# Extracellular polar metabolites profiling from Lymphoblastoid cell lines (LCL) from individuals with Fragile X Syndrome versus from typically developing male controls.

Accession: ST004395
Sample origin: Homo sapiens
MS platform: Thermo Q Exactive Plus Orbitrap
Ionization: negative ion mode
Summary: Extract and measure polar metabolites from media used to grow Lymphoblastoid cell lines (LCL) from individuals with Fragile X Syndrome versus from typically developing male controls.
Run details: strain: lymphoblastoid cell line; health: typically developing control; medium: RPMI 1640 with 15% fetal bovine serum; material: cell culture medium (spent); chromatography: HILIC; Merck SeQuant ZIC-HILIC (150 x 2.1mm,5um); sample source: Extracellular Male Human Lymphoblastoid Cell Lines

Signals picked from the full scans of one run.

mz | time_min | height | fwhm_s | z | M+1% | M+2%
116.927 | 8.56 | 3.6e6 | 17 | - | - | -
367.105 | 8.57 | 5.6e5 | 3 | 1 | 13 | -
325.025 | 8.63 | 5.6e5 | 11 | 1 | 16 | 1
225.099 | 8.66 | 2.9e6 | 13 | 1 | 11 | -
100.932 | 8.66 | 1.1e6 | 4 | - | - | -
102.055 | 8.68 | 6.3e6 | 7 | - | - | -
315.081 | 8.68 | 1.2e6 | 12 | 1 | 13 | 2
196.072 | 8.70 | 1.5e6 | 10 | 1 | 8 | -
201.981 | 8.70 | 1.2e6 | 14 | - | - | -
93.033 | 8.70 | 6.9e5 | 16 | - | - | -
245.971 | 8.71 | 5.1e6 | 14 | - | - | -
146.045 | 8.73 | 6.5e7 | 11 | 1 | 5 | 1
94.979 | 8.73 | 7.4e6 | 27 | - | - | -
104.034 | 8.73 | 7.0e6 | 14 | 1 | 4 | -
183.970 | 8.73 | 5.6e6 | 14 | 1 | 4 | 3
129.037 | 8.73 | 9.8e5 | 9 | - | - | -
184.970 | 8.73 | 5.9e5 | 14 | 1 | 11 | -
165.959 | 8.73 | 5.4e5 | 14 | - | - | -
168.027 | 8.73 | 5.4e5 | 19 | - | - | -
246.970 | 8.73 | 5.1e5 | 13 | 1 | 19 | -
74.023 | 8.75 | 3.8e6 | 14 | 1 | 3 | -
76.969 | 8.75 | 1.9e6 | 65 | - | - | -
174.040 | 8.75 | 6.6e5 | 13 | - | - | -
227.960 | 8.75 | 6.2e5 | 14 | - | - | -
130.086 | 8.78 | 1.5e6 | 13 | - | - | -
99.924 | 8.80 | 4.9e5 | 7 | - | - | -
175.046 | 8.85 | 5.5e5 | 14 | - | - | -
115.002 | 8.85 | 5.2e5 | 16 | - | - | -
132.029 | 8.87 | 2.0e7 | 14 | 1 | 5 | -
134.893 | 8.87 | 6.6e6 | 6 | - | - | -
106.040 | 8.87 | 3.2e6 | 25 | - | - | -
88.039 | 8.87 | 2.7e6 | 16 | - | - | -
136.891 | 8.87 | 2.2e6 | 6 | - | - | -
109.039 | 8.87 | 1.0e6 | 66 | - | - | -
135.894 | 8.87 | 8.1e5 | 6 | - | - | -
91.029 | 8.87 | 5.0e5 | 16 | - | - | -
231.955 | 8.89 | 1.6e6 | 11 | - | - | -
174.088 | 8.89 | 5.8e5 | 14 | 1 | 8 | -
143.975 | 8.92 | 9.5e5 | 12 | - | - | -
131.081 | 8.92 | 8.6e5 | 14 | - | - | -
205.960 | 8.92 | 5.8e5 | 14 | - | - | -
195.905 | 8.92 | 5.0e5 | 52 | - | - | -
287.050 | 8.92 | 6.6e5 | 11 | - | - | -
194.905 | 8.94 | 3.0e6 | 58 | - | - | -
93.033 | 8.97 | 6.3e5 | 4 | - | - | -
130.086 | 8.99 | 1.3e6 | 6 | - | - | -
93.033 | 9.06 | 6.1e5 | 6 | - | - | -
116.927 | 9.11 | 4.5e6 | 41 | - | - | -
130.086 | 9.11 | 1.3e6 | 10 | - | - | -
131.035 | 9.11 | 5.2e5 | 15 | - | - | -
99.007 | 9.11 | 4.8e5 | 9 | 1 | 5 | -
117.018 | 9.14 | 1.5e7 | 13 | 1 | 5 | 1
147.029 | 9.14 | 2.3e6 | 13 | 1 | 6 | -
73.028 | 9.14 | 1.3e6 | 15 | 1 | 3 | -
129.018 | 9.14 | 6.1e5 | 15 | 1 | 6 | -
146.965 | 9.19 | 4.8e5 | 15 | - | - | -
93.033 | 9.26 | 6.0e5 | 10 | - | - | -
130.086 | 9.28 | 1.1e6 | 13 | - | - | -
94.979 | 9.33 | 5.3e6 | 7 | - | - | -
145.013 | 9.35 | 4.0e6 | 13 | 1 | 6 | 1
101.023 | 9.35 | 2.4e6 | 13 | 1 | 4 | -
260.998 | 9.35 | 7.3e5 | 13 | - | - | -
250.946 | 9.38 | 5.1e5 | 15 | - | - | -
239.016 | 9.40 | 1.2e7 | 10 | 1 | 6 | 9
120.011 | 9.40 | 1.7e6 | 12 | 1 | 4 | 5
203.942 | 9.40 | 8.5e5 | 10 | - | - | -
80.964 | 9.40 | 5.7e5 | 38 | - | - | -
94.979 | 9.43 | 5.3e6 | 10 | - | - | -
78.958 | 9.45 | 1.7e6 | 4 | - | - | -
130.086 | 9.45 | 1.1e6 | 6 | - | - | -
96.968 | 9.48 | 6.9e6 | 4 | - | - | -
106.040 | 9.50 | 3.7e6 | 25 | 1 | 5 | -
107.035 | 9.50 | 1.8e6 | 33 | - | - | -
145.051 | 9.50 | 8.8e5 | 33 | 1 | 6 | -
131.035 | 9.50 | 6.1e5 | 13 | - | - | -
132.056 | 9.52 | 8.9e5 | 32 | - | - | -
130.086 | 9.55 | 1.3e6 | 7 | - | - | -
158.924 | 9.55 | 9.6e5 | 6 | - | - | -
98.972 | 9.57 | 4.8e5 | 7 | - | - | -
146.045 | 9.60 | 6.6e5 | 7 | - | - | -
96.968 | 9.62 | 6.1e7 | 13 | 1 | 0 | -
78.958 | 9.62 | 3.3e7 | 10 | 1 | 0 | 1
194.946 | 9.62 | 1.9e7 | 17 | 1 | 0 | 2
176.935 | 9.62 | 1.7e7 | 17 | - | - | -
414.846 | 9.62 | 2.3e6 | 14 | 1 | 6 | 3
292.924 | 9.62 | 1.3e6 | 23 | - | - | -
512.823 | 9.62 | 8.3e5 | 16 | - | - | -
116.927 | 9.62 | 7.7e5 | 7 | - | - | -
93.033 | 9.62 | 6.9e5 | 19 | - | - | -
216.928 | 9.62 | 6.8e5 | 53 | - | - | -
158.924 | 9.64 | 1.3e6 | 13 | - | - | -
161.044 | 9.64 | 1.0e6 | 7 | - | - | -
130.086 | 9.67 | 1.5e6 | 11 | - | - | -
132.029 | 9.67 | 7.1e5 | 20 | - | - | -
133.013 | 9.69 | 1.5e7 | 13 | 1 | 4 | 1
106.040 | 9.69 | 2.0e6 | 4 | - | - | -
115.002 | 9.69 | 1.9e6 | 10 | 1 | 5 | -
107.035 | 9.69 | 1.1e6 | 6 | - | - | -
80.964 | 9.69 | 5.8e5 | 45 | - | - | -
200.986 | 9.69 | 5.1e5 | 17 | - | - | -
